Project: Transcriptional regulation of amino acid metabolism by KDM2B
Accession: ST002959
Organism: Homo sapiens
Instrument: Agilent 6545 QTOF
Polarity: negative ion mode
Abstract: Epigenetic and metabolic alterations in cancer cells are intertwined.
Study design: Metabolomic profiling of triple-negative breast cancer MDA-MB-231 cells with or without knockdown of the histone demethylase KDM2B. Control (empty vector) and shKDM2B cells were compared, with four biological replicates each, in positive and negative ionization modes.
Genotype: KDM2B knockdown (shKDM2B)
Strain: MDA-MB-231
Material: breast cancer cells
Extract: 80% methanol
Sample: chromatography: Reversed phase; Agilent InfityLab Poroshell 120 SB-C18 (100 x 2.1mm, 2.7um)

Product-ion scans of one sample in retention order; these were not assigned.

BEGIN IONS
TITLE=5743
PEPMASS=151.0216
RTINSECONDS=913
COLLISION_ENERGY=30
89.0480 3
92.9275 5
104.0195 19
105.0158 100
122.9514 3
130.0153 7
131.0124 36
END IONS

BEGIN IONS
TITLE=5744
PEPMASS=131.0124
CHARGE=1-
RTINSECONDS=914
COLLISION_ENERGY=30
53.9559 88
115.4850 99
131.0109 100
END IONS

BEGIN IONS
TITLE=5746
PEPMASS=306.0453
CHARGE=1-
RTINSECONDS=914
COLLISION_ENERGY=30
130.0166 17
131.0123 22
173.0265 13
174.0242 100
175.0192 100
244.0265 11
245.0231 6
261.0397 6
262.0387 22
263.0352 8
266.9851 11
287.0389 27
288.0336 74
289.0324 22
END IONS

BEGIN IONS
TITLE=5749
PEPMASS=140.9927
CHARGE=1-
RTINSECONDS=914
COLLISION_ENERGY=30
83.3771 94
135.6088 100
END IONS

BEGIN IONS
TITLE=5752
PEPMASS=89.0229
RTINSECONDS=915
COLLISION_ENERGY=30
56.1558 8
59.8868 9
73.2526 9
89.0233 100
END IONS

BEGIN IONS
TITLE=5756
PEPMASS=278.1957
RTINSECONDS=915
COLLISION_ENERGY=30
131.0122 1
234.1878 100
235.1903 29
236.1920 1
END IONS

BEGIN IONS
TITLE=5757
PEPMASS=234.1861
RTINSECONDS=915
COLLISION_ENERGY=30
87.0052 1
89.0034 1
102.0036 2
102.9999 6
158.0108 1
159.0065 1
188.0394 4
189.0362 3
214.9942 1
216.0356 1
217.0337 2
234.1878 100
END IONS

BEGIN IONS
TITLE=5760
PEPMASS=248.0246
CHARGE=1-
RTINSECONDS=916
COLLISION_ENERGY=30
103.0006 14
131.0123 11
173.0271 13
174.0241 81
175.0191 50
201.0221 21
202.0195 100
203.0146 64
217.0364 15
218.0311 40
219.0264 22
220.0296 11
221.0267 11
228.9901 10
END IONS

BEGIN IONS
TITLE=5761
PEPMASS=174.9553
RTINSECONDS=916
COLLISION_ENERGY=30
72.9615 1
111.0042 2
118.9649 8
129.0199 1
130.0167 2
135.0057 2
146.9593 100
148.9409 1
154.9915 5
160.9759 9
173.2128 1
174.9559 12
END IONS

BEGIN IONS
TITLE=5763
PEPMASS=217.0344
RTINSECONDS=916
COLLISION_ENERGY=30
85.0125 1
86.0085 7
87.0052 6
120.0740 1
130.0153 1
143.0348 1
144.0312 5
152.9959 1
171.0305 4
172.0274 14
174.0221 1
199.0223 2
200.0189 3
217.0329 100
END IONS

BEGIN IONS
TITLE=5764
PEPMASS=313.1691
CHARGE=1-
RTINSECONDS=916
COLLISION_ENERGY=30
91.0210 9
234.1877 100
235.1911 10
272.9750 3
277.1938 23
292.9838 4
294.2195 3
295.2273 3
END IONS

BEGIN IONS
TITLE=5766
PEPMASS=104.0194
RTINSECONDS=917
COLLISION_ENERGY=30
58.5389 77
71.9976 100
END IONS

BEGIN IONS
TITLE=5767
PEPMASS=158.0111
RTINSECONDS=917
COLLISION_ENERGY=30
72.9532 2
83.0617 2
86.9921 4
88.1110 2
92.9938 2
102.9879 8
105.0158 2
113.0589 2
114.9875 8
129.0199 11
130.0154 100
131.0124 90
158.0108 21
END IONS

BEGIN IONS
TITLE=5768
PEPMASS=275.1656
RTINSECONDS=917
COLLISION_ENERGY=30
129.0199 13
130.0154 64
131.0124 40
143.0351 7
144.0314 31
145.0284 18
231.0516 12
231.1750 22
232.0476 18
233.0433 3
254.9849 3
257.0455 5
258.0421 4
275.1653 100
END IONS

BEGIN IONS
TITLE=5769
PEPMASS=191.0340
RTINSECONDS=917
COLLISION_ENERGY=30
58.9932 7
87.9238 5
102.9472 100
103.9190 5
105.0158 2
111.0074 2
129.0199 1
130.0165 3
131.0123 1
146.9372 32
147.9391 1
170.9854 3
END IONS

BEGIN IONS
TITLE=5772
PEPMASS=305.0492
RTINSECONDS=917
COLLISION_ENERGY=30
130.0154 18
131.0123 15
173.0271 40
174.0244 100
175.0192 46
243.0308 8
244.0257 7
244.9818 9
261.0436 14
262.0387 14
264.9908 9
286.0406 14
287.0394 52
288.0337 40
END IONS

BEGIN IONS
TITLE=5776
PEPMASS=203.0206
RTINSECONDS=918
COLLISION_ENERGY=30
129.0198 7
130.0167 19
148.0261 1
156.0178 1
157.0152 36
158.0108 100
160.0266 2
174.0243 1
182.9874 1
END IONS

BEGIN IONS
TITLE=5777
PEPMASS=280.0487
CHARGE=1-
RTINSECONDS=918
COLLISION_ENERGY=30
130.0163 17
131.0121 30
147.0066 3
148.0261 15
149.0239 16
217.0329 4
218.0306 23
219.0262 17
232.9858 6
234.1873 13
235.1899 21
236.1928 100
237.1943 11
241.0095 3
END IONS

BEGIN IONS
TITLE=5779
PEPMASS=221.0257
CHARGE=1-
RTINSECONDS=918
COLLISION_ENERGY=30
89.0035 18
92.9947 4
103.9193 9
113.0008 4
130.0153 4
131.0123 15
144.0314 5
145.0284 9
154.9915 9
174.0241 39
175.0191 100
176.0184 7
191.0141 5
203.0149 4
END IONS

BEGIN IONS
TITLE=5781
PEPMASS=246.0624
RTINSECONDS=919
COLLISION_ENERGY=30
172.0296 7
173.0271 22
176.9971 12
180.9872 15
200.0248 10
201.0219 33
204.9881 12
216.0386 9
217.0333 22
218.0310 19
219.0269 9
224.9940 10
226.9918 10
246.0631 100
END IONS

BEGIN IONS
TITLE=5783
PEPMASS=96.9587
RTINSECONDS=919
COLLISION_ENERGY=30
72.9621 2
78.9574 98
79.9557 4
96.9584 100
END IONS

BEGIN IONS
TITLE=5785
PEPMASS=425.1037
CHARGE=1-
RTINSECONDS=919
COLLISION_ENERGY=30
381.1107 100
382.1147 13
425.0995 44
END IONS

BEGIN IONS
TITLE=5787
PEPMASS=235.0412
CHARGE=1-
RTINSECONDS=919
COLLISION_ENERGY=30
89.0034 15
102.0036 17
102.9998 100
103.9190 12
131.0123 8
158.0108 9
159.0084 14
173.0270 9
174.0219 19
188.0392 36
189.0360 59
214.9943 23
217.0330 52
218.0312 76
END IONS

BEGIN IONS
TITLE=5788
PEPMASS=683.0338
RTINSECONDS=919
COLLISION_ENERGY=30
446.7061 25
452.5113 22
458.9801 63
478.9923 57
498.9974 100
519.0124 30
539.0082 36
542.9946 30
562.9843 48
602.9962 40
605.0519 25
623.0026 51
642.9997 47
663.0189 47
END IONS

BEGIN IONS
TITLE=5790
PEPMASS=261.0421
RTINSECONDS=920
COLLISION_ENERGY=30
129.0198 26
130.0166 100
131.0122 58
216.0384 3
217.0357 17
218.0308 25
219.0266 4
242.0331 2
243.0306 12
244.0293 8
261.0435 11
END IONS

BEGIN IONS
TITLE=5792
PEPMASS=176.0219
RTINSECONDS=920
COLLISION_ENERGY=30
92.9945 20
113.0008 22
118.9648 11
130.0167 10
130.9952 9
144.0314 3
145.0600 4
146.9608 100
147.9631 5
154.9915 6
160.9758 8
176.0207 7
END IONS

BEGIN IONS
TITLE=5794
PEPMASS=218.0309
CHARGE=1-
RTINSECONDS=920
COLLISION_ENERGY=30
70.9953 1
86.0087 3
87.0051 6
130.0167 1
144.0316 3
145.0283 3
171.0303 1
172.0274 7
173.0226 9
200.0191 2
201.0159 1
218.0311 100
END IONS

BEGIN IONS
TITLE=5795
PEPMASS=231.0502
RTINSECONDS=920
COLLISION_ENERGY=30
86.0087 6
87.0053 5
99.9243 4
100.0248 3
101.0209 2
115.9198 4
116.9274 2
144.9225 2
182.9855 1
187.9417 2
190.9915 3
210.9993 2
214.0376 1
231.0515 100
END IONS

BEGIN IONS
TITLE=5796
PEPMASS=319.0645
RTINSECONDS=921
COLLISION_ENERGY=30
130.0167 31
131.0123 21
173.0270 26
174.0244 100
175.0196 52
187.0431 32
188.0400 46
189.0364 26
214.9943 28
278.9886 30
288.0339 32
298.9918 28
301.0520 63
302.0522 65
END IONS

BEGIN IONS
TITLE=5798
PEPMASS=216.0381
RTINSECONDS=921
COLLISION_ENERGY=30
59.0125 3
85.0125 5
86.0085 12
87.0052 5
130.0153 2
133.0091 1
143.0348 4
152.9959 2
171.0303 15
194.9862 1
197.0032 3
198.0274 2
199.0227 6
216.0385 100
END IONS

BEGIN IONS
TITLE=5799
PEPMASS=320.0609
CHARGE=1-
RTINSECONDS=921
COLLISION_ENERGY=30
130.0167 25
131.0123 29
173.0270 15
174.0241 100
175.0193 88
188.0389 52
189.0360 48
214.9943 15
276.0550 27
288.0340 43
289.0334 14
301.0521 31
302.0499 83
303.0488 19
END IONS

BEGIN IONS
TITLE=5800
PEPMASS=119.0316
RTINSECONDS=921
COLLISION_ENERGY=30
84.5645 84
91.0267 89
99.5220 100
113.4270 84
END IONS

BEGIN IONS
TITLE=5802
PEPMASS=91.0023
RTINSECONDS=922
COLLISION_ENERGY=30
56.3146 43
61.8813 41
71.1658 41
71.4645 100
77.8153 40
87.6219 44
END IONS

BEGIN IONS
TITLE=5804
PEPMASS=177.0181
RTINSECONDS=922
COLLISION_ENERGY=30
92.9947 100
113.0007 85
130.0167 24
131.0137 63
132.0122 90
145.0285 23
146.9593 12
156.9910 13
177.0172 49
END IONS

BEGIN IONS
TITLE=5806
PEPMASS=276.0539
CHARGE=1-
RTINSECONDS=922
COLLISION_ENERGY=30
129.0197 7
130.0166 70
131.0123 100
134.0363 13
144.0314 33
145.0284 43
192.9875 5
231.0516 6
231.1746 7
232.0474 26
233.0427 19
234.1845 46
258.0414 9
276.0552 10
END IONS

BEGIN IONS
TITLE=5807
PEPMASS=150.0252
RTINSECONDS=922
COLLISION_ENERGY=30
92.9275 8
103.0236 4
104.0196 57
105.0159 100
130.0166 33
131.0126 43
END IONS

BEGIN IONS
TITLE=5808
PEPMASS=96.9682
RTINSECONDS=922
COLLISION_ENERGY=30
78.9574 100
79.9557 4
87.9551 2
END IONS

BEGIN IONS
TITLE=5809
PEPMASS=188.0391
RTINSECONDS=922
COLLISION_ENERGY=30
57.9968 13
58.9931 15
92.9938 10
99.9243 21
100.9519 100
115.9194 13
120.9890 11
123.0044 10
125.0959 8
129.0157 9
141.8673 8
144.9424 38
166.9917 13
169.0075 10
END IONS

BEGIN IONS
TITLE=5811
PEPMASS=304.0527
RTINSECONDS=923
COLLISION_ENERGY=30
130.0154 20
131.0123 13
145.0285 13
172.0296 12
173.0269 79
174.0244 100
175.0193 13
243.0320 17
244.9830 13
260.0464 9
261.0436 17
264.9924 16
286.0414 48
287.0395 72
END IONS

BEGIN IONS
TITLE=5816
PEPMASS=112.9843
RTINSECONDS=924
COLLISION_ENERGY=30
64.9754 2
68.9943 100
97.0953 2
112.9848 6
END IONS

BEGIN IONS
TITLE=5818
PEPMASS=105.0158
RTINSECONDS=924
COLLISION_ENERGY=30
57.3574 89
59.0116 76
64.9709 77
72.1444 100
73.3931 80
90.7366 83
END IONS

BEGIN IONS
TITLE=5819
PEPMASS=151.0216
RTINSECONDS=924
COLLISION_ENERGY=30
59.0366 3
68.9937 3
92.9275 5
104.0197 20
105.0159 100
130.0153 7
131.0125 32
131.9576 4
136.0157 3
142.9181 3
151.0193 5
END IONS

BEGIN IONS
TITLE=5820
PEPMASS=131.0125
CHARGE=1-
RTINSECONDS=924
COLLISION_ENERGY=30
50.1524 55
51.7356 55
58.7241 60
65.3761 57
123.5328 72
131.0123 100
END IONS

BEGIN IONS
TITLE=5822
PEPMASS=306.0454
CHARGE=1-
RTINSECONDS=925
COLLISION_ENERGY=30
130.0166 13
131.0122 23
173.0265 16
174.0241 93
175.0191 100
244.0287 13
245.0231 7
261.0437 7
262.0377 20
263.0347 10
266.9880 7
287.0387 26
288.0336 65
289.0326 20
END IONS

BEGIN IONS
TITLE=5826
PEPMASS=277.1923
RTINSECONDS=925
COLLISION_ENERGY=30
130.0167 7
131.0123 100
134.0364 3
144.0314 3
145.0284 51
192.9897 8
212.9960 2
216.9904 2
232.0473 4
233.0428 28
234.1876 69
235.1898 6
245.0232 5
259.0388 8
END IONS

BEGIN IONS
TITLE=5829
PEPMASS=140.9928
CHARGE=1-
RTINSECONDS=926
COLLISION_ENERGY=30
50.6090 28
52.9872 30
54.8410 27
70.8542 100
96.6107 30
97.7162 46
102.4802 36
END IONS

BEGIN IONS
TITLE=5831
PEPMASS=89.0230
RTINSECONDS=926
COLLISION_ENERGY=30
59.6829 10
60.4690 10
63.4642 10
70.2907 8
70.5019 9
72.9585 11
89.0232 100
END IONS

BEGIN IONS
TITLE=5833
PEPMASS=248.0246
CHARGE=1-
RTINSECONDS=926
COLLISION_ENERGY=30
103.0005 16
130.0153 9
131.0123 8
173.0269 19
174.0243 71
175.0193 50
184.0017 7
201.0215 23
202.0198 100
203.0147 57
217.0353 16
218.0310 51
219.0264 27
220.0295 15
END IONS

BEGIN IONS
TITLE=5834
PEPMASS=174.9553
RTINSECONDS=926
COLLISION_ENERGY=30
118.9648 8
130.0167 2
133.0193 1
146.9593 100
154.9915 6
160.9755 10
174.9555 13
END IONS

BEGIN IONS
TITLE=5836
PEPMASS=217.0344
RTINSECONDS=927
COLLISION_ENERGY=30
86.0085 6
87.0052 6
102.0662 1
143.0348 2
144.0314 5
171.0304 4
172.0274 14
199.0223 2
200.0194 4
217.0329 100
END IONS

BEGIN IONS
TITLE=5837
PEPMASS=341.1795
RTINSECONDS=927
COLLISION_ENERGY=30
68.9161 1
71.0924 2
71.9263 1
189.0980 1
199.0064 1
216.9869 4
236.9968 5
254.9865 2
300.9927 1
320.9967 1
341.1786 100
END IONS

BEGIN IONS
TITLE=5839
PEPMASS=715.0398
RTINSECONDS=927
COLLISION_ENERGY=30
470.9804 57
490.9962 93
510.9978 100
531.0034 67
550.9908 56
571.0134 48
614.9979 35
635.0022 53
655.0118 44
END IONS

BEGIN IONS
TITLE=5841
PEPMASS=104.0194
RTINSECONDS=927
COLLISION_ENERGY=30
50.2574 70
55.7489 76
71.9947 100
85.1957 80
93.8046 71
END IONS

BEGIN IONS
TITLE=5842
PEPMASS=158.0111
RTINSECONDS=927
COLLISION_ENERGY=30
72.0619 2
87.0052 3
92.9947 2
102.9869 7
105.0158 3
112.0059 2
113.0008 3
114.9872 10
129.0198 12
130.0167 99
131.0123 100
148.0262 3
149.0237 3
158.0108 32
END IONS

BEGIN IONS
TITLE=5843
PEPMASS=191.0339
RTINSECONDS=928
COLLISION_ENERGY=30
58.9932 7
87.9238 5
102.9472 100
103.9190 5
105.0158 2
111.0076 2
129.0199 1
130.0168 3
131.0123 1
142.9910 1
146.9372 34
147.9391 1
170.9857 3
END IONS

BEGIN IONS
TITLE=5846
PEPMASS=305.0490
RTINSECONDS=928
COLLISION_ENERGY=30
130.0166 15
131.0126 12
145.0285 8
173.0270 36
174.0243 100
175.0193 46
243.0308 8
244.0261 9
261.0427 9
262.0371 13
264.9883 7
286.0401 11
287.0395 54
288.0337 47
END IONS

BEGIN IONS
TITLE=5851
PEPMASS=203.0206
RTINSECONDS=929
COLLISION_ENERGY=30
129.0199 7
130.0167 17
156.0187 1
157.0152 34
158.0108 100
160.0269 2
182.9881 1
END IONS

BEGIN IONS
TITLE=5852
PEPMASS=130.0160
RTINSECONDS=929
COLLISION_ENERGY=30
74.4078 54
75.7805 58
82.6710 64
89.9005 80
96.1709 58
110.1549 67
112.5498 58
130.0167 100
END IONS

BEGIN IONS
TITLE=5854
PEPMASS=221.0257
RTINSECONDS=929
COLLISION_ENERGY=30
89.0035 16
131.0120 16
145.0287 11
154.9915 7
174.0241 43
175.0191 100
176.0184 8
191.0141 8
END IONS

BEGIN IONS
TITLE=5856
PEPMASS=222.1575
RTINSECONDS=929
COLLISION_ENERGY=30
62.9874 1
87.9238 2
92.9947 3
103.9189 6
116.9946 2
154.9915 3
158.9856 3
175.0193 3
176.0177 6
177.0142 7
182.9852 7
185.8743 4
202.9929 3
222.1561 100
END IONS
